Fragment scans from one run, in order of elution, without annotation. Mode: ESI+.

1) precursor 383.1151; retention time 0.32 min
-----
(203.0538 999)
(214.0030 240)
(162.0479 206)
(135.0024 138)
(192.0237 96)
(194.0265 87)
(234.9777 84)
(191.0473 81)
(176.0409 72)
(204.0574 72)
(212.9645 59)
(207.0109 55)
(199.9872 52)
(177.0105 43)
(221.0148 42)
-----

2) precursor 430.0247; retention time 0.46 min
-----
(196.0336 999)
(372.0658 416)
(221.0013 185)
(373.0641 75)
(197.0390 71)
(135.0035 65)
(116.9894 45)
(210.0486 34)
(312.0439 24)
(132.9856 24)
(159.0011 21)
-----

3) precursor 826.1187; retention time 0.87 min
-----
(622.0284 999)
(188.0700 411)
(623.0307 123)
(205.0964 111)
(146.0604 37)
(189.0729 33)
(540.0027 24)
-----

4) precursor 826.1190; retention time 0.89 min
-----
(622.0289 999)
(188.0700 456)
(623.0302 145)
(205.0971 102)
(189.0723 63)
(146.0591 53)
(540.0036 29)
(624.0366 24)
-----

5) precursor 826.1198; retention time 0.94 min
-----
(622.0266 999)
(188.0697 278)
(623.0292 147)
(644.0066 85)
(205.0945 80)
(146.0592 59)
(621.9258 35)
(540.0059 31)
(645.0078 31)
(227.0907 25)
(189.0751 20)
(206.1049 20)
-----

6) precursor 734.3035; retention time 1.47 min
-----
(129.1019 999)
(226.1177 840)
(734.3058 715)
(244.1284 673)
(362.1378 534)
(213.0861 290)
(355.1587 240)
(373.1739 171)
(209.0912 135)
(490.2314 119)
(470.2197 113)
(363.1330 105)
(265.0859 95)
(84.0802 86)
(227.0689 79)
(227.1177 76)
(452.2137 74)
(313.1500 66)
(319.1390 62)
(185.0961 57)
(337.1535 56)
(198.1289 55)
(295.1404 54)
(227.0386 51)
(130.1066 50)
(585.2488 50)
(356.1629 50)
(180.1139 48)
-----

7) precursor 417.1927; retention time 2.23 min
-----
(156.0757 999)
(271.1040 723)
(127.0851 636)
(368.1545 505)
(110.0713 498)
(213.0860 489)
(185.0914 476)
(253.0925 286)
(350.1506 180)
(195.0746 143)
(236.0641 135)
(369.1502 114)
(155.0780 112)
(214.0901 106)
(312.1468 106)
(310.1338 76)
(209.0778 75)
(167.0838 70)
(232.1107 65)
(215.0886 59)
(322.1548 57)
(272.1053 54)
(284.1772 52)
(225.0946 51)
(210.8989 49)
-----

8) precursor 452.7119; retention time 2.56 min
-----
(213.0869 999)
(227.1141 762)
(110.0701 744)
(127.0845 720)
(439.1931 527)
(185.0905 418)
(253.0950 329)
(155.0822 269)
(350.1410 243)
(209.1042 211)
(156.0749 191)
(342.1377 182)
(312.1537 175)
(421.1835 171)
(368.1548 168)
(225.0946 149)
(214.0890 148)
(352.1239 140)
(195.0746 139)
(228.1205 135)
(186.0950 132)
(236.0679 119)
(381.2102 103)
(271.1085 102)
(324.1266 92)
(235.0817 82)
(351.1574 81)
(440.1995 74)
-----

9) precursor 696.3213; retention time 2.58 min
-----
(466.2302 999)
(155.0808 566)
(438.2343 438)
(367.1596 419)
(467.2313 342)
(231.0978 235)
(127.0849 179)
(310.1394 169)
(369.1765 165)
(448.2159 117)
(213.0842 106)
(696.3182 105)
(368.1618 99)
(439.2384 91)
(330.1694 79)
(209.1290 78)
(397.1678 75)
(351.1717 69)
(381.2108 68)
(284.1587 65)
(181.1308 60)
(466.1674 58)
(409.1967 54)
(438.1862 54)
(312.1528 52)
(368.1184 47)
(370.1750 46)
(379.2025 43)
-----

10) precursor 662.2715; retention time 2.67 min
-----
(273.0704 999)
(231.0605 865)
(388.0969 842)
(158.0433 512)
(203.0641 424)
(473.1832 199)
(360.0972 198)
(274.0667 192)
(455.1631 177)
(342.0955 174)
(201.1233 155)
(501.1727 134)
(130.0512 130)
(159.0454 117)
(324.0790 110)
(232.0641 109)
(370.0901 104)
(185.0518 100)
(213.0464 94)
(371.0865 80)
(343.0934 79)
(389.1035 76)
(280.0939 70)
(232.0387 69)
(229.1223 68)
(352.0757 68)
(390.1051 60)
(158.1568 57)
-----

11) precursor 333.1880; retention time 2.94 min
-----
(333.1879 999)
(245.1073 273)
(288.1532 78)
(245.0745 60)
(276.1357 52)
(231.0895 46)
(149.0610 46)
(182.0971 45)
(234.0199 45)
-----

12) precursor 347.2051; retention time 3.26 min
-----
(347.2037 999)
(198.0584 344)
(149.0710 227)
(152.0722 95)
(313.1487 64)
(199.0617 49)
(106.0475 38)
(138.0928 36)
(181.0393 36)
(200.0556 34)
(182.0262 32)
(345.1917 28)
(247.0512 27)
(121.0855 24)
(168.0697 23)
(85.0299 22)
(241.0541 22)
(181.9785 21)
-----

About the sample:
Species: Homo sapiens
Acquired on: maXis
Study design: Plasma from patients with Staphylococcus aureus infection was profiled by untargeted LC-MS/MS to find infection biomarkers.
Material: plasma
Project: S aureus infection biomarkers
Keywords: GNPS, Metabolomics, plasma, human
Repository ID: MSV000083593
